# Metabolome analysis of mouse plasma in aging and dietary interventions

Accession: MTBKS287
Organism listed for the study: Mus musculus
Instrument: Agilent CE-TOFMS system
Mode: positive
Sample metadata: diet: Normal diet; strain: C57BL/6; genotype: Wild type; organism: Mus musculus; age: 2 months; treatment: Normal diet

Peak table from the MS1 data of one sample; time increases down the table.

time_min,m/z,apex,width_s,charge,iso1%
50.21,153.031,7.5e3,12,-,-
50.23,68.018,4.1e3,20,-,-
50.25,107.069,3.9e3,5,-,-
50.28,125.039,2.9e3,21,-,-
50.30,55.037,1.1e4,9,-,-
50.31,66.230,8.2e3,7,-,-
50.33,66.559,4.8e3,5,-,-
50.37,425.219,6.7e3,23,-,-
50.38,67.025,3.3e3,7,-,-
50.39,87.079,2.7e3,15,-,-
50.40,67.209,3.0e3,3,-,-
50.43,67.257,2.8e3,11,-,-
50.46,65.958,9.6e3,6,-,-
50.49,67.162,3.4e3,4,-,-
50.50,97.171,5.7e3,123,-,-
50.51,66.775,3.9e3,7,-,-
50.52,66.530,5.3e3,6,-,-
50.53,385.291,2.8e3,11,1,27
50.55,153.035,6.8e3,20,-,-
50.55,135.023,3.1e3,20,-,-
50.56,66.460,5.6e3,5,-,-
50.56,311.254,5.3e3,392,-,-
50.57,297.238,2.8e3,7,-,-
50.57,67.313,2.8e3,9,-,-
50.57,68.076,2.7e3,5,-,-
50.59,64.985,2.7e3,7,-,-
50.60,97.211,2.6e3,5,-,-
50.61,66.024,8.9e3,14,-,-
50.63,67.385,2.7e3,6,-,-
50.65,87.081,2.6e3,18,-,-
50.67,66.521,5.1e3,6,-,-
50.67,297.239,2.8e3,6,-,-
50.69,66.775,3.8e3,4,-,-
50.69,67.200,3.1e3,5,-,-
50.71,182.038,2.7e3,4,-,-
50.71,97.216,2.6e3,5,-,-
50.75,68.023,4.2e3,14,-,-
50.75,67.276,2.8e3,5,-,-
50.78,153.031,8.3e3,30,-,-
50.78,66.230,8.3e3,5,-,-
50.78,84.962,4.2e3,20,-,-
50.78,134.039,3.0e3,501,-,-
50.78,111.995,2.7e3,13,-,-
50.79,66.277,7.7e3,8,-,-
50.79,116.996,5.2e3,12,-,-
50.79,135.027,3.6e3,44,-,-
50.81,182.033,3.4e3,33,-,-
50.82,66.691,4.2e3,9,-,-
50.84,67.025,3.8e3,10,-,-
50.84,385.291,2.7e3,17,-,-
50.85,66.455,5.8e3,9,-,-
50.87,425.219,7.2e3,27,1,24
50.87,66.587,4.6e3,6,-,-
50.87,67.181,3.4e3,5,-,-
50.87,66.917,3.4e3,6,-,-
50.89,107.069,3.8e3,5,-,-
50.90,66.206,1.0e4,7,-,-
50.90,66.549,4.9e3,5,-,-
50.90,68.022,3.8e3,15,-,-
50.90,67.238,3.1e3,7,-,-
50.91,65.967,9.2e3,5,-,-
50.91,135.024,3.1e3,7,-,-
50.94,162.995,4.0e3,15,-,-
50.94,165.014,2.6e3,11,-,-
50.94,67.342,2.6e3,7,-,-
50.95,153.035,6.8e3,15,-,-
50.95,297.239,3.1e3,4,-,-
50.96,297.245,2.9e3,12,-,-
50.99,66.591,4.8e3,3,-,-
50.99,87.082,2.9e3,8,-,-
50.99,182.038,2.8e3,11,-,-
51.00,66.879,3.5e3,7,-,-
51.01,107.072,3.6e3,11,-,-
51.01,67.332,2.7e3,9,-,-
51.02,66.512,5.2e3,5,-,-
51.07,55.037,1.0e4,7,-,-
51.08,66.681,4.3e3,7,-,-
51.10,66.181,1.3e4,11,-,-
51.10,65.817,1.2e4,7,-,-
51.10,116.996,5.7e3,11,-,-
51.12,153.031,7.0e3,16,-,-
51.13,93.054,5.5e3,9,-,-
51.13,67.233,3.0e3,5,-,-
51.13,83.149,2.7e3,19,-,-
51.17,297.239,2.8e3,8,-,-
51.18,66.253,8.1e3,8,-,-
51.21,116.996,5.3e3,25,-,-
51.21,107.073,3.1e3,9,-,-
51.22,93.088,4.8e3,11,-,-
51.23,66.024,9.0e3,8,-,-
51.23,413.330,3.3e3,4,-,-
51.26,55.037,1.1e4,7,-,-
51.26,66.597,4.8e3,4,-,-
51.29,135.027,3.2e3,15,-,-
51.29,67.308,2.8e3,9,-,-
51.30,165.063,7.2e3,295,-,-
51.30,153.035,6.8e3,14,-,-
51.30,297.239,3.0e3,5,-,-
51.32,87.081,2.8e3,45,-,-
51.36,68.020,4.5e3,13,-,-
